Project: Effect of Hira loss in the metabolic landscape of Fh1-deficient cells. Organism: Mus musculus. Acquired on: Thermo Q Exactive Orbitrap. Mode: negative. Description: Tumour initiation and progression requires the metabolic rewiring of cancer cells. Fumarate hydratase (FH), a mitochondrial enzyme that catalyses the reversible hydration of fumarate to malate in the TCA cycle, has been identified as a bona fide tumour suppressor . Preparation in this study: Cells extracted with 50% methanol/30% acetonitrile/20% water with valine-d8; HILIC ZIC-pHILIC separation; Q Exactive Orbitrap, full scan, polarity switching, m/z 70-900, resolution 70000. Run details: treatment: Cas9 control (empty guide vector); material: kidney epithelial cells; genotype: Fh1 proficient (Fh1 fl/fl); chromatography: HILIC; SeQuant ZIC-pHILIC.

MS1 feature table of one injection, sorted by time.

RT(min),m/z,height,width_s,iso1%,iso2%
1.41,528.275,2.4e5,12,-,-
1.41,417.360,2.3e5,13,-,-
1.41,327.146,2.2e5,6,-,-
1.41,833.575,2.1e5,16,74,-
1.41,671.468,1.9e5,16,-,-
1.41,374.141,1.8e5,13,-,-
1.41,735.531,1.7e5,16,-,-
1.41,363.161,1.7e5,10,-,-
1.41,213.150,1.5e5,6,-,-
1.41,878.593,1.4e5,16,-,-
1.41,795.555,1.4e5,16,-,-
1.41,94.068,1.4e5,15,-,-
1.41,311.224,1.3e5,10,-,-
1.41,315.255,1.2e5,7,-,-
1.41,97.041,1.2e5,10,-,-
1.41,788.515,1.2e5,13,-,-
1.41,827.594,1.1e5,13,-,-
1.41,132.868,1.1e5,27,-,-
1.41,434.222,1.1e5,9,-,-
1.43,365.140,1.0e6,8,22,-
1.43,522.285,4.9e5,9,30,-
1.43,411.240,4.5e5,9,-,-
1.43,135.067,3.8e5,9,-,-
1.43,98.813,3.7e5,12,-,-
1.43,239.060,2.8e5,22,-,-
1.43,619.290,2.3e5,9,-,-
1.43,409.224,2.2e5,12,-,-
1.43,176.844,1.5e5,17,-,-
1.43,351.125,1.3e5,6,-,-
1.43,207.140,1.3e5,9,-,-
1.43,195.139,1.2e5,6,-,-
1.43,571.290,1.1e5,6,-,-
1.43,261.135,9.9e4,6,-,-
1.44,253.145,1.1e6,7,17,-
1.44,431.222,1.0e6,12,27,31
1.44,498.291,2.9e5,8,-,-
1.44,209.155,2.4e5,7,-,-
1.44,420.245,2.2e5,9,-,-
1.44,427.235,2.1e5,10,-,-
1.44,524.301,1.9e5,12,-,-
1.44,298.073,1.8e5,9,-,-
1.44,325.167,1.5e5,13,-,-
1.44,215.039,1.5e5,6,-,-
1.44,255.124,1.4e5,13,-,-
1.44,223.029,1.3e5,28,-,-
1.44,500.280,9.8e4,7,-,-
1.44,235.135,9.5e4,9,-,-
1.46,822.579,5.3e5,20,-,-
1.46,209.095,3.8e5,5,-,-
1.46,362.173,3.7e5,7,-,-
1.46,761.548,2.8e5,15,53,-
1.46,765.570,1.7e5,14,-,-
1.46,329.234,1.6e5,9,-,-
1.46,569.275,1.2e5,8,-,-
1.46,474.236,1.0e5,7,-,-
1.46,492.348,9.4e4,6,-,-
1.48,343.171,1.1e6,15,27,-
1.48,429.081,8.2e5,12,28,-
1.48,464.316,3.5e5,10,28,-
1.48,478.295,2.6e5,9,-,-
1.48,249.033,2.4e5,6,-,-
1.48,831.596,1.6e5,22,-,-
1.48,462.300,1.6e5,8,-,-
1.48,409.237,1.3e5,6,-,-
1.48,251.129,1.1e5,8,-,-
1.48,314.141,1.1e5,23,-,-
1.48,833.612,1.0e5,16,-,-
1.48,330.172,8.7e4,12,-,-
1.50,763.563,1.1e6,16,-,-
1.50,205.160,9.9e5,13,16,-
1.50,381.204,9.7e5,22,19,-
1.50,582.343,6.9e5,9,32,-
1.50,584.359,5.9e5,10,34,-
1.50,436.284,5.2e5,8,20,-
1.50,328.156,3.3e5,24,-,-
1.50,480.311,3.3e5,10,26,-
1.50,554.311,2.2e5,6,-,-
1.50,300.088,1.9e5,9,-,-
1.50,359.166,1.8e5,12,-,-
1.50,262.145,1.7e5,16,-,-
1.50,435.253,1.6e5,7,-,-
1.50,375.160,1.5e5,9,-,-
1.50,284.094,1.4e5,6,-,-
1.50,542.348,1.4e5,6,-,-
1.50,452.280,1.3e5,6,-,-
1.50,173.119,1.2e5,8,-,-
1.50,107.050,1.0e5,9,-,-
1.52,448.308,2.4e5,6,-,-
1.52,438.300,2.1e5,6,-,-
1.52,201.023,1.9e5,10,-,-
1.52,402.178,1.8e5,6,-,-
1.52,125.900,1.6e5,16,-,-
1.52,275.093,1.4e5,29,-,-
1.52,317.140,1.4e5,25,-,-
1.52,223.134,1.3e5,34,-,-
1.52,329.161,1.3e5,14,-,-
1.52,166.041,9.2e4,8,-,-
1.54,243.172,5.3e5,5,-,-
1.54,221.119,4.1e5,8,-,-
1.54,242.177,3.9e5,5,-,-
1.54,248.990,2.0e5,8,-,-
1.54,355.177,1.8e5,5,-,-
1.54,261.114,1.2e5,9,-,-
1.56,171.103,9.5e5,5,-,-
1.56,333.078,9.1e5,6,-,-
1.56,239.093,8.2e5,8,-,-
1.56,269.104,7.3e5,6,-,-
1.56,285.127,5.1e5,6,-,-
1.56,386.183,4.0e5,8,-,-
1.56,254.104,3.7e5,8,-,-
1.56,241.109,3.3e5,5,-,-
1.56,372.160,2.8e5,15,-,-
1.56,211.098,2.7e5,7,-,-
1.56,229.109,2.4e5,8,-,-
1.56,182.010,2.4e5,12,-,-
1.56,194.119,2.3e5,8,-,-
1.56,197.082,2.1e5,6,-,-
1.56,225.114,1.9e5,6,-,-
1.56,201.114,1.8e5,5,-,-
1.56,344.151,1.6e5,7,-,-
1.56,257.140,1.4e5,13,-,-
1.56,139.077,1.4e5,5,-,-
1.56,229.145,1.3e5,9,-,-
1.56,317.125,1.3e5,8,-,-
1.56,86.000,9.8e4,14,-,-
1.56,272.093,8.6e4,7,-,-
1.56,347.094,8.4e4,7,-,-
1.58,213.077,1.1e6,6,-,-
1.58,296.115,1.0e6,6,-,-
1.58,241.072,9.1e5,6,-,-
1.58,231.135,9.0e5,5,-,-
1.58,192.067,8.9e5,3,-,-
1.58,170.082,8.5e5,5,-,-
1.58,215.093,6.8e5,7,-,-
1.58,214.072,6.8e5,5,-,-
1.58,227.093,6.5e5,21,-,-
1.58,211.062,6.1e5,6,-,-
1.58,226.109,5.6e5,6,-,-
1.58,225.077,5.4e5,6,-,-
1.58,172.098,4.7e5,6,-,-
1.58,181.062,4.5e5,6,-,-
1.58,245.104,4.2e5,5,-,-
1.58,158.083,4.1e5,6,-,-
1.58,138.056,4.0e5,3,-,-
1.58,199.098,3.9e5,17,-,-
1.58,224.093,3.7e5,7,-,-
1.58,257.104,3.7e5,6,-,-
1.58,85.029,3.6e5,78,-,-
1.58,271.119,3.6e5,7,-,-
1.58,210.077,3.5e5,5,-,-
1.58,187.098,3.0e5,6,-,-
1.58,155.035,3.0e5,6,-,-
1.58,283.119,3.0e5,5,-,-
1.58,259.119,2.9e5,3,-,-
1.58,313.130,2.7e5,5,-,-
1.58,142.051,2.7e5,5,-,-
1.58,155.072,2.7e5,8,-,-
1.58,203.093,2.4e5,3,-,-
1.58,270.099,2.2e5,10,-,-
1.58,227.990,2.0e5,13,-,-
1.58,312.146,2.0e5,6,-,-
1.58,299.114,1.9e5,6,-,-
1.58,198.077,1.8e5,8,-,-
1.58,167.072,1.7e5,7,-,-
1.58,196.098,1.6e5,23,-,-
1.58,227.129,1.6e5,14,-,-
1.58,285.135,1.5e5,16,-,-
1.58,131.071,1.5e5,5,-,-
1.58,196.062,1.4e5,6,-,-
1.58,245.067,1.4e5,5,-,-
1.58,271.083,1.4e5,12,-,-
1.58,186.077,1.4e5,13,-,-
1.58,277.109,1.4e5,10,-,-
1.58,273.099,1.3e5,6,-,-
1.58,125.061,1.2e5,8,-,-
1.60,311.114,9.5e5,7,-,-
1.60,243.088,8.9e5,16,-,-
1.60,201.077,8.5e5,21,17,-
1.60,156.067,7.9e5,7,-,-
1.60,244.120,6.9e5,14,-,-
1.60,185.046,6.5e5,18,-,-
1.60,579.335,6.5e5,5,48,-
1.60,171.067,5.6e5,17,-,-
1.60,231.088,3.5e5,7,-,-
1.60,263.114,3.5e5,6,-,-
1.60,189.077,2.8e5,23,-,-
1.60,327.109,2.6e5,6,-,-
1.60,242.104,2.6e5,20,-,-
1.60,259.083,2.5e5,20,-,-
1.60,240.125,2.2e5,5,-,-
1.60,175.062,2.1e5,13,-,-
1.60,257.067,1.9e5,3,-,-
1.60,283.083,1.9e5,13,-,-
1.60,285.099,1.7e5,6,-,-
1.60,326.125,1.5e5,7,-,-
1.62,184.080,1.1e6,7,-,-
1.62,282.099,9.2e5,8,10,-
1.62,187.061,7.6e5,20,12,-
1.62,240.088,7.3e5,15,-,-
1.62,229.072,6.5e5,24,-,-
